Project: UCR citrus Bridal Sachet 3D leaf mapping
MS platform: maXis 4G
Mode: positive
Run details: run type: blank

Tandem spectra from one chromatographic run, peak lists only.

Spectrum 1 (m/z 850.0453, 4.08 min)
175.987 = 8
185.947 = 21
201.974 = 8
240.937 = 10
245.932 = 10
260.943 = 8
268.001 = 9
319.926 = 13
359.032 = 9
395.866 = 10
460.006 = 8
461.013 = 13
536.752 = 9
548.283 = 8
574.834 = 12
576.959 = 8
584.625 = 9
607.260 = 9
617.937 = 9
655.971 = 8
675.968 = 14
693.967 = 12
807.943 = 16
807.994 = 100
808.712 = 10
808.986 = 19
809.117 = 9
850.045 = 17

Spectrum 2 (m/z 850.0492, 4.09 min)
148.022 = 5
230.914 = 4
236.941 = 5
291.939 = 4
297.930 = 4
302.922 = 4
327.979 = 4
337.864 = 3
343.787 = 4
411.926 = 3
420.813 = 6
523.779 = 4
543.915 = 3
543.957 = 3
655.095 = 7
655.992 = 4
675.976 = 4
694.007 = 5
694.478 = 5
750.000 = 4
758.837 = 5
772.596 = 7
800.756 = 6
808.004 = 100
808.097 = 4
809.017 = 35
809.971 = 7
850.050 = 32

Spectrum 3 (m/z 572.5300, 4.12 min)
149.003 = 10
167.019 = 6
223.120 = 8
259.882 = 6
305.830 = 9
314.036 = 7
319.839 = 6
337.060 = 4
341.919 = 6
380.823 = 4
384.964 = 6
390.158 = 6
423.804 = 12
430.466 = 7
446.000 = 4
448.863 = 5
454.926 = 11
461.784 = 9
468.836 = 7
485.003 = 8
504.965 = 11
526.505 = 100
527.845 = 7
533.512 = 6
536.000 = 5
543.963 = 5
569.320 = 8
570.319 = 5

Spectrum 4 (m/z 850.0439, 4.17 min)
80.946 = 8
176.140 = 7
243.942 = 10
245.928 = 5
246.930 = 9
247.938 = 7
267.914 = 7
269.934 = 7
316.973 = 8
319.934 = 13
339.938 = 17
357.949 = 7
359.951 = 8
368.979 = 8
371.961 = 6
418.814 = 6
451.038 = 6
451.939 = 6
534.679 = 9
563.971 = 11
583.978 = 10
637.023 = 11
655.984 = 10
675.971 = 7
787.974 = 6
808.000 = 100
809.001 = 23
809.995 = 10

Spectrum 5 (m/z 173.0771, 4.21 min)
132.958 = 6
149.012 = 4
150.023 = 12
167.949 = 5
173.077 = 100

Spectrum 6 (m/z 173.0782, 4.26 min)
116.960 = 5
150.011 = 19
168.974 = 9
173.079 = 100

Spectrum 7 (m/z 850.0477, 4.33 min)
228.928 = 7
243.936 = 10
245.931 = 13
246.918 = 10
248.909 = 6
319.929 = 13
320.917 = 6
349.931 = 5
382.889 = 8
384.865 = 5
410.933 = 5
416.931 = 5
417.402 = 7
471.914 = 6
471.955 = 6
503.922 = 7
512.245 = 5
542.922 = 6
543.961 = 11
675.991 = 8
687.822 = 6
710.845 = 6
750.150 = 8
770.700 = 6
784.272 = 5
806.097 = 7
808.002 = 100
809.007 = 32

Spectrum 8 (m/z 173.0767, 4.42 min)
107.943 = 8
133.965 = 7
150.009 = 7
154.015 = 11
168.019 = 5
173.076 = 100

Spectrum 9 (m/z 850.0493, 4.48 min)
170.913 = 5
195.114 = 6
209.952 = 8
254.971 = 6
259.015 = 6
319.930 = 6
328.970 = 5
425.913 = 6
431.933 = 7
453.956 = 6
469.965 = 5
471.085 = 7
576.225 = 7
607.833 = 6
613.307 = 11
675.909 = 6
675.983 = 13
697.871 = 6
741.830 = 5
745.013 = 6
758.806 = 5
791.098 = 7
797.502 = 7
804.671 = 7
807.998 = 100
809.002 = 25
811.031 = 7
823.345 = 7

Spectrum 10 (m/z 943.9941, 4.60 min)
120.987 = 9
132.985 = 19
140.066 = 9
212.150 = 8
345.128 = 8
496.737 = 9
558.680 = 8
580.882 = 9
586.716 = 9
642.029 = 10
654.891 = 15
655.884 = 14
714.673 = 16
728.706 = 11
748.881 = 8
770.735 = 9
774.816 = 9
794.759 = 13
802.725 = 8
802.758 = 9
802.867 = 11
808.006 = 8
837.000 = 8
844.779 = 12
856.923 = 12
857.845 = 8
900.819 = 8
943.986 = 100

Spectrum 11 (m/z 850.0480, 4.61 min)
128.935 = 6
156.045 = 5
172.000 = 9
187.943 = 6
241.089 = 6
245.933 = 22
249.008 = 8
258.955 = 7
274.101 = 6
296.949 = 6
316.891 = 6
317.932 = 6
342.180 = 7
469.957 = 7
471.954 = 11
487.957 = 7
524.987 = 7
543.957 = 7
581.974 = 6
638.953 = 6
676.979 = 6
696.979 = 7
713.560 = 6
746.177 = 8
808.000 = 100
808.998 = 16
810.006 = 14
850.038 = 18

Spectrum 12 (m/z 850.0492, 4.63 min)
183.953 = 6
190.100 = 5
225.105 = 5
245.943 = 7
292.868 = 5
293.992 = 6
297.939 = 8
319.932 = 16
359.956 = 9
543.958 = 7
548.053 = 7
563.968 = 6
645.312 = 6
675.995 = 9
676.987 = 8
689.939 = 6
693.981 = 9
695.994 = 8
743.864 = 6
749.378 = 8
763.604 = 7
807.894 = 5
808.000 = 100
808.103 = 10
808.500 = 6
809.003 = 29
809.137 = 6
812.435 = 8

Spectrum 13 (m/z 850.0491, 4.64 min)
175.981 = 6
215.089 = 8
215.971 = 5
236.978 = 6
245.939 = 5
265.946 = 4
287.034 = 6
318.923 = 4
350.978 = 6
365.158 = 5
373.851 = 7
426.954 = 4
429.717 = 4
458.975 = 5
473.013 = 4
515.947 = 4
523.958 = 5
585.793 = 5
627.861 = 4
668.876 = 4
696.007 = 5
696.870 = 6
765.944 = 7
778.061 = 7
807.909 = 10
808.002 = 100
808.065 = 19
808.994 = 14

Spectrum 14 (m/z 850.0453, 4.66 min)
176.000 = 6
176.976 = 6
221.978 = 4
247.915 = 6
248.896 = 5
322.936 = 4
339.944 = 9
471.925 = 4
505.786 = 6
558.809 = 5
564.960 = 4
583.902 = 4
597.837 = 5
605.788 = 5
634.942 = 5
655.982 = 6
661.898 = 7
672.843 = 6
676.051 = 6
695.890 = 4
732.776 = 4
755.681 = 5
808.002 = 100
809.001 = 19
809.171 = 4
810.049 = 5
813.003 = 6
850.056 = 22

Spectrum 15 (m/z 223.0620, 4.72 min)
126.058 = 19
129.994 = 7
133.102 = 11
150.853 = 12
173.005 = 8
174.985 = 12
177.981 = 10
178.054 = 9
181.093 = 13
191.023 = 10
194.995 = 11
196.016 = 11
203.936 = 11
204.951 = 15
207.053 = 10
209.012 = 8
223.064 = 100

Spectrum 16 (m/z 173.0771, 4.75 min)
84.953 = 8
133.978 = 13
139.075 = 13
142.980 = 12
149.958 = 15
150.012 = 16
150.033 = 21
154.086 = 10
155.020 = 13
161.006 = 13
173.078 = 100

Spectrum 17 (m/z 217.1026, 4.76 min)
131.981 = 8
148.998 = 6
149.018 = 5
177.008 = 10
193.002 = 8
193.037 = 6
195.015 = 11
198.188 = 7
199.095 = 6
207.141 = 5
217.102 = 100

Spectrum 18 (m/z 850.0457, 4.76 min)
143.030 = 7
146.999 = 5
175.985 = 10
182.968 = 7
232.915 = 8
234.962 = 6
245.931 = 10
299.929 = 5
359.943 = 5
365.009 = 6
411.951 = 6
452.933 = 5
490.964 = 7
494.965 = 10
518.862 = 5
543.936 = 7
563.961 = 15
572.741 = 7
593.983 = 6
594.779 = 8
675.967 = 18
694.013 = 7
749.818 = 6
808.000 = 100
808.943 = 6
809.011 = 39
847.032 = 7
850.056 = 14

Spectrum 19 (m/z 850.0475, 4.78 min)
166.028 = 5
174.048 = 6
245.931 = 6
245.952 = 4
248.843 = 5
256.969 = 4
283.900 = 4
305.988 = 5
322.945 = 4
355.960 = 4
359.949 = 4
372.293 = 4
411.697 = 5
422.986 = 4
431.950 = 4
437.879 = 5
490.913 = 4
562.796 = 4
572.925 = 5
626.807 = 7
664.382 = 4
675.968 = 8
709.711 = 5
729.715 = 4
808.000 = 100
808.948 = 4
809.001 = 12
850.057 = 21

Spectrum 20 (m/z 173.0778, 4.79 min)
101.939 = 10
108.911 = 7
135.997 = 10
143.976 = 7
150.006 = 4
154.126 = 8
155.147 = 8
155.972 = 6
167.949 = 8
173.077 = 100

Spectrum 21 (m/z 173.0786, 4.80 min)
83.021 = 9
115.034 = 5
122.020 = 13
150.014 = 15
167.021 = 6
173.077 = 100

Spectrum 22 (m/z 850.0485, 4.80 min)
246.921 = 20
265.938 = 6
297.932 = 7
324.126 = 10
325.149 = 7
339.944 = 9
365.127 = 6
391.924 = 5
431.932 = 8
431.960 = 7
453.959 = 6
470.987 = 12
503.262 = 7
521.802 = 6
562.894 = 5
584.788 = 7
600.802 = 11
614.873 = 6
641.840 = 6
653.916 = 6
678.742 = 7
693.988 = 11
696.798 = 6
723.770 = 7
776.229 = 6
807.845 = 6
808.004 = 100
808.995 = 20

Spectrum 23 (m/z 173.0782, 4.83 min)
102.097 = 9
119.021 = 9
121.029 = 11
130.034 = 14
149.946 = 9
150.011 = 19
167.949 = 8
173.079 = 100

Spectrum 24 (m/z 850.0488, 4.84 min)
185.952 = 6
245.941 = 11
246.919 = 7
247.937 = 7
254.930 = 6
254.971 = 8
261.944 = 4
322.925 = 6
337.938 = 5
339.934 = 5
354.852 = 5
387.761 = 8
451.951 = 7
464.870 = 5
471.963 = 8
526.739 = 5
539.131 = 5
594.796 = 5
669.854 = 5
675.978 = 19
678.817 = 5
774.622 = 6
801.019 = 8
808.001 = 100
808.998 = 30
811.041 = 5
813.456 = 5
850.044 = 21

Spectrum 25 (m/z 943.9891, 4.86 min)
106.967 = 9
129.048 = 10
258.161 = 13
341.009 = 11
367.036 = 8
367.942 = 9
415.947 = 11
486.011 = 10
534.896 = 9
566.926 = 15
604.189 = 10
647.633 = 8
672.827 = 9
684.788 = 13
687.044 = 14
721.924 = 17
723.303 = 10
725.148 = 10
738.850 = 8
766.759 = 15
787.300 = 13
795.590 = 9
818.914 = 9
835.046 = 9
849.274 = 9
924.498 = 9
934.012 = 16
943.995 = 100

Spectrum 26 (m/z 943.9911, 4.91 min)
161.019 = 8
215.042 = 6
328.206 = 6
435.041 = 15
437.925 = 6
464.868 = 9
504.435 = 7
546.858 = 5
674.725 = 8
685.664 = 5
705.353 = 8
707.741 = 12
707.885 = 9
708.806 = 5
718.244 = 13
720.780 = 7
727.839 = 6
731.712 = 8
754.738 = 7
773.581 = 5
781.391 = 8
797.876 = 10
815.628 = 11
881.741 = 6
895.802 = 7
907.445 = 9
921.999 = 5
943.991 = 100

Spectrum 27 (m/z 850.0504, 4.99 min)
90.980 = 6
140.068 = 6
149.945 = 7
182.079 = 6
188.965 = 7
214.113 = 7
227.913 = 6
232.966 = 7
245.929 = 11
299.920 = 6
317.942 = 9
324.927 = 6
349.982 = 7
357.756 = 8
374.995 = 8
375.153 = 6
390.987 = 8
451.918 = 6
466.879 = 6
547.306 = 6
561.936 = 6
689.068 = 6
695.976 = 8
728.966 = 6
759.777 = 8
807.997 = 100
809.007 = 36
850.038 = 13

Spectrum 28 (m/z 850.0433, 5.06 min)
167.011 = 6
169.015 = 6
203.091 = 6
214.119 = 6
234.960 = 5
245.931 = 17
245.965 = 7
250.917 = 5
258.952 = 5
343.982 = 6
359.020 = 6
359.941 = 7
372.984 = 6
389.913 = 5
416.906 = 6
470.929 = 5
504.893 = 5
578.805 = 6
675.981 = 24
676.949 = 6
690.736 = 6
703.920 = 8
765.298 = 6
777.972 = 6
779.006 = 5
807.999 = 100
808.992 = 24
810.003 = 9

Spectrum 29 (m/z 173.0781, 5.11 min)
132.002 = 7
150.012 = 4
151.012 = 8
173.080 = 100

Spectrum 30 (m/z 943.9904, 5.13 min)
159.092 = 11
231.099 = 10
342.899 = 8
355.777 = 11
374.966 = 10
399.986 = 15
417.329 = 11
437.361 = 13
476.886 = 9
526.228 = 11
547.838 = 17
547.926 = 8
548.835 = 11
622.963 = 8
704.650 = 14
719.981 = 9
724.929 = 8
728.880 = 10
734.697 = 9
744.907 = 8
754.141 = 9
756.894 = 11
800.820 = 10
802.771 = 9
858.035 = 11
900.770 = 9
913.767 = 10
943.986 = 100

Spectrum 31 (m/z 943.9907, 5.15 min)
115.041 = 10
212.077 = 8
231.096 = 12
234.167 = 6
309.144 = 6
365.730 = 8
394.881 = 6
403.904 = 7
530.824 = 8
601.768 = 7
625.839 = 10
638.260 = 9
649.013 = 6
658.609 = 8
672.946 = 6
709.646 = 7
710.784 = 6
732.755 = 7
786.346 = 6
789.997 = 6
796.302 = 7
807.914 = 7
808.872 = 10
846.067 = 7
886.892 = 7
932.859 = 10
940.056 = 6
944.002 = 100

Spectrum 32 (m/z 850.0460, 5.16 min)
106.025 = 4
210.915 = 4
234.098 = 5
245.932 = 5
247.929 = 9
254.971 = 5
395.010 = 5
408.916 = 4
422.822 = 3
437.962 = 4
452.953 = 3
466.182 = 5
488.962 = 4
543.957 = 7
611.914 = 4
653.807 = 7
675.993 = 3
676.055 = 4
677.999 = 6
682.805 = 5
756.911 = 4
807.997 = 100
809.016 = 15
818.089 = 3
821.755 = 5
833.580 = 6
846.524 = 4
850.045 = 22

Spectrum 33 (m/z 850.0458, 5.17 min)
80.946 = 5
179.081 = 5
198.998 = 6
245.927 = 9
246.913 = 8
252.068 = 6
256.174 = 5
263.946 = 5
272.962 = 5
290.905 = 6
451.951 = 9
456.870 = 6
469.948 = 5
474.905 = 5
511.962 = 7
515.964 = 7
543.969 = 11
583.968 = 5
584.231 = 5
591.022 = 7
649.391 = 5
662.655 = 5
675.930 = 8
796.387 = 5
801.092 = 13
808.001 = 100
809.000 = 22
850.035 = 23

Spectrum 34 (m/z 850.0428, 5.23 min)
219.955 = 5
235.987 = 5
245.938 = 11
247.928 = 6
248.915 = 14
250.893 = 9
269.942 = 6
272.965 = 9
291.247 = 7
328.121 = 6
337.944 = 5
359.938 = 9
431.945 = 9
450.231 = 5
508.738 = 5
523.928 = 5
543.962 = 11
561.966 = 5
572.816 = 5
591.930 = 7
635.993 = 5
675.997 = 7
717.860 = 5
742.773 = 9
807.999 = 100
809.005 = 25
811.024 = 5
850.051 = 16

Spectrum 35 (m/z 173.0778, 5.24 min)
102.964 = 9
106.030 = 11
125.962 = 9
130.967 = 6
149.942 = 7
173.078 = 100

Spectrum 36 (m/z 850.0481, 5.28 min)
155.076 = 4
195.063 = 6
198.119 = 4
211.972 = 4
212.931 = 5
238.925 = 4
245.960 = 5
248.907 = 4
248.927 = 5
248.973 = 4
308.954 = 4
338.950 = 4
351.993 = 6
359.967 = 4
422.197 = 4
511.800 = 6
543.965 = 11
580.226 = 8
614.837 = 4
629.744 = 5
635.882 = 4
675.986 = 12
762.110 = 6
780.281 = 4
808.002 = 100
808.992 = 11
809.037 = 5
834.459 = 6

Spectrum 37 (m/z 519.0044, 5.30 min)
133.085 = 5
202.074 = 3
370.012 = 2
397.993 = 2
427.938 = 2
431.855 = 2
442.485 = 3
443.000 = 2
451.487 = 9
452.502 = 3
458.833 = 2
458.904 = 3
472.909 = 3
474.993 = 2
475.040 = 3
489.733 = 2
498.491 = 56
498.745 = 5
498.989 = 9
499.507 = 3
503.320 = 4
507.495 = 100
507.999 = 15
508.494 = 6
510.003 = 9
516.276 = 4
516.513 = 5
519.002 = 3

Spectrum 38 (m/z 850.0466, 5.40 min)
149.947 = 5
198.114 = 5
222.905 = 6
223.997 = 6
232.915 = 6
245.934 = 12
277.202 = 6
277.953 = 5
299.924 = 7
350.798 = 5
396.775 = 6
396.868 = 5
409.932 = 6
455.267 = 5
470.043 = 6
490.995 = 5
608.939 = 6
613.922 = 5
628.663 = 7
634.831 = 5
675.939 = 10
729.409 = 12
773.058 = 6
807.996 = 100
809.003 = 28
810.055 = 7
813.045 = 6
850.035 = 19

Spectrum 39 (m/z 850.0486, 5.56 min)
151.115 = 6
153.983 = 6
243.940 = 5
245.922 = 5
247.003 = 7
288.003 = 5
381.916 = 8
415.977 = 6
431.946 = 4
438.928 = 5
441.903 = 8
520.764 = 5
536.946 = 5
602.925 = 5
628.812 = 5
655.971 = 5
668.881 = 5
675.963 = 7
679.027 = 5
684.919 = 5
693.985 = 8
747.706 = 5
807.999 = 100
809.005 = 23
810.001 = 8
847.490 = 7
848.447 = 11
850.058 = 10

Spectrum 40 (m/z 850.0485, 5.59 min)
169.021 = 7
174.976 = 5
175.995 = 8
183.952 = 6
235.977 = 6
246.923 = 18
266.918 = 6
300.876 = 5
308.948 = 5
319.929 = 7
354.137 = 5
359.965 = 11
381.961 = 6
401.953 = 6
420.900 = 5
429.935 = 6
504.955 = 6
529.029 = 6
544.960 = 6
635.981 = 6
675.986 = 16
692.092 = 11
716.636 = 6
728.426 = 6
789.998 = 6
808.006 = 100
809.000 = 27
850.048 = 18

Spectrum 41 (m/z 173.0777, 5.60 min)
95.050 = 13
107.085 = 8
125.100 = 9
148.973 = 8
148.995 = 10
150.009 = 5
150.045 = 9
157.973 = 9
157.992 = 7
167.947 = 9
173.076 = 100

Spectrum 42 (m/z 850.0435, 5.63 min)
194.971 = 5
195.065 = 5
215.973 = 8
239.097 = 5
249.875 = 5
252.077 = 5
335.940 = 5
357.963 = 5
452.922 = 7
453.241 = 7
520.816 = 5
530.156 = 5
543.844 = 6
543.959 = 6
604.768 = 5
630.810 = 5
655.927 = 5
657.722 = 5
675.969 = 6
686.890 = 6
695.097 = 7
726.690 = 5
783.309 = 6
807.998 = 100
809.007 = 27
809.962 = 6
810.037 = 5
850.043 = 23

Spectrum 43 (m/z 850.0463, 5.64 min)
129.051 = 8
140.065 = 8
163.023 = 8
195.964 = 8
212.909 = 10
245.932 = 18
247.066 = 10
247.930 = 8
254.968 = 9
261.945 = 8
299.913 = 8
319.919 = 8
320.920 = 11
339.944 = 7
426.863 = 8
457.981 = 10
528.066 = 8
549.791 = 8
675.989 = 14
695.988 = 18
741.177 = 8
762.682 = 8
767.255 = 11
801.055 = 13
807.996 = 100
809.001 = 18
830.947 = 13
850.039 = 36

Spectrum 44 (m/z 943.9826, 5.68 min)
226.951 = 8
281.043 = 7
313.250 = 8
335.135 = 10
350.074 = 6
412.264 = 7
468.806 = 7
501.752 = 6
510.123 = 10
582.053 = 12
582.767 = 6
599.765 = 6
651.714 = 11
735.202 = 10
751.663 = 8
759.930 = 8
764.776 = 10
797.863 = 8
802.579 = 10
808.875 = 9
819.925 = 7
835.682 = 8
852.991 = 7
864.302 = 11
867.141 = 14
882.951 = 9
884.809 = 11
943.996 = 100

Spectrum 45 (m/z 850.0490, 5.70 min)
86.092 = 4
87.099 = 4
125.986 = 4
154.996 = 4
173.991 = 5
185.953 = 9
191.058 = 6
202.879 = 4
245.929 = 6
246.920 = 4
292.913 = 4
320.905 = 6
375.188 = 4
376.192 = 5
460.990 = 4
564.028 = 4
671.739 = 4
675.972 = 6
692.833 = 5
712.798 = 5
745.935 = 4
750.875 = 4
807.062 = 5
807.796 = 4
808.003 = 100
809.000 = 14
810.000 = 9
850.049 = 17

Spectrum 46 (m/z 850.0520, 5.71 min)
157.989 = 8
245.935 = 10
250.895 = 8
266.929 = 7
281.108 = 8
284.151 = 7
320.915 = 7
342.961 = 7
359.933 = 9
449.954 = 13
453.782 = 10
585.086 = 8
645.805 = 7
655.961 = 8
655.991 = 7
663.745 = 8
673.690 = 7
675.984 = 8
693.994 = 10
695.945 = 9
716.936 = 7
807.920 = 9
807.995 = 100
809.001 = 19
824.841 = 7
841.499 = 12
842.285 = 9
850.055 = 35

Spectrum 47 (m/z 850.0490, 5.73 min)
127.034 = 5
175.988 = 5
232.920 = 4
243.945 = 5
246.919 = 4
328.076 = 5
422.917 = 4
423.830 = 6
453.945 = 5
528.764 = 5
545.970 = 5
578.364 = 6
655.969 = 4
668.796 = 5
676.992 = 5
694.000 = 5
711.772 = 4
720.817 = 4
733.646 = 5
740.927 = 6
742.705 = 7
802.979 = 5
805.821 = 5
807.997 = 100
809.003 = 19
825.461 = 5
846.528 = 9
850.052 = 11

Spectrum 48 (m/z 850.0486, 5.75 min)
155.981 = 7
193.997 = 6
245.931 = 11
246.924 = 7
247.943 = 7
250.914 = 6
254.960 = 6
294.952 = 6
310.981 = 6
319.931 = 7
408.984 = 6
411.940 = 10
451.954 = 7
488.825 = 8
582.005 = 6
612.640 = 7
640.791 = 8
663.839 = 8
675.999 = 8
700.729 = 6
730.800 = 6
762.889 = 6
787.891 = 7
808.003 = 100
808.997 = 34
810.005 = 6
846.498 = 6
850.055 = 37

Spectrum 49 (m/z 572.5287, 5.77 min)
89.057 = 12
177.110 = 12
181.041 = 10
245.955 = 13
265.159 = 10
291.975 = 8
312.921 = 10
314.858 = 15
336.874 = 11
376.930 = 8
378.865 = 9
394.424 = 12
408.859 = 8
435.933 = 10
437.001 = 13
454.923 = 11
471.863 = 10
492.009 = 10
504.456 = 13
505.098 = 10
512.964 = 13
526.502 = 100
527.006 = 23
535.508 = 10
547.519 = 10
551.483 = 10
559.355 = 8
559.386 = 12

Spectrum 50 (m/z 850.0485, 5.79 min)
183.112 = 5
188.142 = 5
212.918 = 7
215.901 = 8
244.922 = 5
245.939 = 8
246.924 = 5
259.134 = 6
277.953 = 8
301.998 = 7
315.912 = 7
317.933 = 8
360.172 = 6
370.905 = 5
378.916 = 5
391.951 = 5
411.920 = 6
533.886 = 5
543.948 = 7
574.910 = 6
625.354 = 6
684.062 = 6
807.999 = 100
809.009 = 30
809.992 = 7
845.544 = 6
846.526 = 6
850.044 = 21

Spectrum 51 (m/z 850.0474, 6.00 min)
132.991 = 9
208.966 = 7
299.069 = 9
319.932 = 13
320.926 = 9
327.916 = 6
357.948 = 6
358.928 = 7
359.951 = 6
415.024 = 6
451.947 = 6
557.807 = 6
558.708 = 7
563.967 = 11
612.724 = 8
625.972 = 8
638.767 = 7
645.847 = 8
675.983 = 9
689.052 = 7
747.622 = 8
782.688 = 7
803.035 = 7
807.913 = 10
807.993 = 100
809.001 = 32
847.464 = 20
850.052 = 41
